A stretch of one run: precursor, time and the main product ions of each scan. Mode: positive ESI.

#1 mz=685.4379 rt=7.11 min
m/z	Abundance
685.4378	100
519.2583	5
520.2614	2
284.7953	2
184.8579	1
346.7743	1
122.9999	1
286.8212	1
266.8709	1
186.9648	1
448.7005	1
302.8122	1
104.9475	1
204.8908	1
242.8282	1

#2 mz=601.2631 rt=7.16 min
m/z	Abundance
519.2575	100
520.2615	42
184.8591	19
266.8710	7
284.7995	6
176.0337	5
254.9540	4
346.7751	4

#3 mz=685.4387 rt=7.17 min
m/z	Abundance
685.4382	100
519.2582	3
184.8583	2
520.2596	1
268.9807	1
242.8293	1
346.7769	1
104.9491	1
266.8646	1

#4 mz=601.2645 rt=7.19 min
m/z	Abundance
519.2573	100
520.2642	30
184.8599	17
521.2678	9
175.0030	6
599.5330	5

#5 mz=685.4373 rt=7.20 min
m/z	Abundance
685.4365	100
519.2589	4
184.8600	2
520.2545	1
104.9501	1
346.7737	1
186.9676	1
185.8580	1

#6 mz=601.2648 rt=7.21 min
m/z	Abundance
519.2568	100
520.2600	29
184.8581	17
284.7971	7
346.7726	4

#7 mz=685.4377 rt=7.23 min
m/z	Abundance
685.4371	100
519.2586	4
184.8585	2
520.2640	1
284.7968	1
346.7782	1
80.8976	1

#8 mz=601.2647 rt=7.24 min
m/z	Abundance
519.2586	100
520.2605	34
184.8584	18
104.9466	8
346.7722	5
599.5189	5
186.9634	5
284.7928	5
521.2678	5
266.8723	4

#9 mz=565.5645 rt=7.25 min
m/z	Abundance
282.2608	100
310.2951	64
184.8593	47
327.3201	34
311.2963	20
299.2893	20
281.2766	19
283.2646	16
284.7906	9
563.3644	9
565.5605	9
175.0001	6
346.7804	6
242.8213	6
309.3295	6
300.2896	5
427.1867	5
176.0050	5
423.2620	5
503.3633	5
166.9699	5
328.3280	5
185.8571	5
104.9456	5

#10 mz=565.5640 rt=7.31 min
m/z	Abundance
282.2599	100
310.2943	88
184.8596	49
327.3211	26
299.2888	24
309.3138	19
283.2618	17
300.2922	16
311.2976	15
328.3224	7
284.2710	7
281.2731	6
562.3476	6
295.1397	6
223.0730	6
312.2979	6
162.0158	5
341.1939	5
446.7076	5
563.3478	5
118.9318	5

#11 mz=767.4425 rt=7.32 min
m/z	Abundance
685.4376	100
686.4423	44
687.4527	15
519.2589	12
102.0832	9
765.4233	7
446.7082	7
184.8569	7
688.4490	6
587.5342	5
104.9478	5
504.6761	4
186.9643	4
267.8709	4

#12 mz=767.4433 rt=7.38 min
m/z	Abundance
685.4380	100
686.4395	64
687.4375	16
519.2625	11
184.8604	8
765.4192	7
104.9503	7
175.0012	7
683.2661	6
520.2651	5
186.9641	4

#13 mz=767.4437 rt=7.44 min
m/z	Abundance
685.4399	100
686.4441	53
184.8572	17
519.2581	16
687.4365	16
520.2536	6
765.4117	6
337.0925	5
703.4471	5
346.7739	5
185.8562	5
102.0803	4
104.9483	4
284.7991	4

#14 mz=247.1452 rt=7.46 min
m/z	Abundance
124.0471	100
148.0508	18
107.0142	13
184.8612	11
104.9473	11
165.0783	10
125.0523	7
166.9747	6

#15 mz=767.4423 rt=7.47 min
m/z	Abundance
685.4371	100
686.4456	39
687.4407	17
519.2583	12
102.0824	12
184.8605	8
266.8737	5
186.9652	4
195.1071	4

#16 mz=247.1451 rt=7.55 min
m/z	Abundance
124.0462	100
148.0505	37
184.8582	19
83.0093	10
80.8975	9
104.9486	7
125.0469	5
107.0152	5

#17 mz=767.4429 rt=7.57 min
m/z	Abundance
685.4373	100
686.4429	67
519.2589	12
687.4384	10
284.7923	5
102.0803	4

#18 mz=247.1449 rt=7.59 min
m/z	Abundance
124.0459	100
148.0532	27
184.8596	18
82.8946	10
165.0817	9
125.0497	9
107.9232	8
104.9479	8
107.0187	7
149.0540	6
245.1109	5

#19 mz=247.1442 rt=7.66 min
m/z	Abundance
124.0467	100
148.0513	22
184.8597	17
125.0491	12
104.9469	10
165.0793	8
166.9744	7
107.0178	6
82.8944	5
189.0837	5

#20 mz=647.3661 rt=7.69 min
m/z	Abundance
647.3649	100
587.5543	6
184.8589	4
337.0909	4
104.9472	3
645.4951	3
608.4171	2
179.0368	2
266.8698	2
645.4374	2
228.9590	1
588.5491	1
589.5496	1
186.9654	1
421.1805	1
162.8771	1
570.3851	1

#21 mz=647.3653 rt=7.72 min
m/z	Abundance
647.3655	100
184.8599	2
337.0926	2
587.5507	1
186.9652	1
104.9479	1
162.0213	1
645.4800	1
608.4103	1
315.1769	1
175.0047	1
222.9580	1
632.6052	1
645.3429	1
460.2316	1
519.2675	1
204.8893	1
209.0498	1
645.3890	1
172.9863	1

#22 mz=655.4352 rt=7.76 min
m/z	Abundance
655.4338	100
460.2889	82
461.2950	37
445.2689	22
462.2986	7
446.2718	6
104.9461	6
184.8601	5
268.9766	4
653.3804	4

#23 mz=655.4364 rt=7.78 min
m/z	Abundance
655.4348	100
460.2894	80
445.2699	21
461.2924	17
104.9476	13
519.2597	11
184.8559	11
338.0950	9
186.9659	8
175.0071	8
205.0184	7
393.1880	6
228.9578	6
181.0521	6
268.9910	6
443.2764	5

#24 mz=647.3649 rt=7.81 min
m/z	Abundance
647.3670	100
608.4205	26
609.4252	8
587.5466	4
184.8582	4
104.9480	3
337.0930	3
645.4802	3
228.9584	2
186.9645	2
137.0181	2
645.5447	2
132.9489	2
645.4354	2
242.8238	2
185.8547	1
176.0101	1
209.9180	1
279.1786	1

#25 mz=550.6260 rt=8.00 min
m/z	Abundance
550.6255	100
104.9458	4
175.0010	3
298.3293	3
186.9652	3
547.3752	2
176.0354	2
184.8585	2
107.9229	2
122.9989	2
132.9506	2
185.8626	1
184.9445	1
162.0105	1
293.1137	1
363.1693	1
369.1700	1

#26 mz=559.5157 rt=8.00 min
m/z	Abundance
559.5133	100
519.2558	6
186.9663	6
104.9479	5
557.4380	5
175.0031	4
266.8707	4
184.8556	4
557.4995	3
162.0141	3
557.2736	3
242.8263	3
479.0233	3
251.0675	3
228.9639	3
413.2581	3

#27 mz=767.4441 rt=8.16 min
m/z	Abundance
685.4399	100
686.4422	40
687.4498	14

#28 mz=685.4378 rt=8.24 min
m/z	Abundance
685.4379	100

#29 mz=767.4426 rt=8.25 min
m/z	Abundance
685.4377	100
686.4415	46
687.4460	11
102.0824	5

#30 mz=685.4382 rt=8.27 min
m/z	Abundance
685.4383	100

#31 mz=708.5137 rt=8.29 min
m/z	Abundance
551.3268	100
607.3909	94
663.4584	74
495.2611	72
608.3959	41
664.4595	38
552.3285	36
496.2640	23
609.3983	13
665.4639	11
439.1971	10

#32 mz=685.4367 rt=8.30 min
m/z	Abundance
685.4370	100

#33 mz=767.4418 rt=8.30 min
m/z	Abundance
685.4373	100
686.4396	45
687.4419	12
102.0818	5

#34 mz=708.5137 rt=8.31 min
m/z	Abundance
551.3250	100
607.3911	83
495.2606	73
663.4551	61
608.3938	33
552.3277	28
664.4574	27
496.2632	19
439.1922	12
553.3344	8
609.3961	6
665.4543	4

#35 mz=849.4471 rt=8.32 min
m/z	Abundance
685.4360	100
686.4407	48
687.4412	10
186.9657	5
104.9473	5

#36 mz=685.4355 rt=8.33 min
m/z	Abundance
685.4356	100

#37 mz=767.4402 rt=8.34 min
m/z	Abundance
685.4350	100
686.4399	48
687.4440	12

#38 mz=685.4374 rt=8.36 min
m/z	Abundance
685.4374	100

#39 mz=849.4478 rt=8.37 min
m/z	Abundance
685.4374	100
686.4395	47
687.4411	11
104.9470	4
186.9658	4

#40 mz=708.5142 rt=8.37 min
m/z	Abundance
551.3259	100
607.3898	98
663.4546	78
495.2598	67
608.3937	43
552.3304	32
664.4545	30
496.2661	22
439.1968	12
553.3323	11
665.4630	7
609.3888	5

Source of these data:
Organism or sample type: Bacteroides thetaiotaomicron
MS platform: impact HD
Preparation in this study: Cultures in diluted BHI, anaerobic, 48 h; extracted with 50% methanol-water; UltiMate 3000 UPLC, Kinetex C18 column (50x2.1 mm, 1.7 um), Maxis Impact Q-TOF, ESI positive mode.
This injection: time: 48 h; setting: anaerobic; extract: 50% methanol-water; treatment: no supplement (control); medium: diluted BHI; strain: VPI-5482
Study: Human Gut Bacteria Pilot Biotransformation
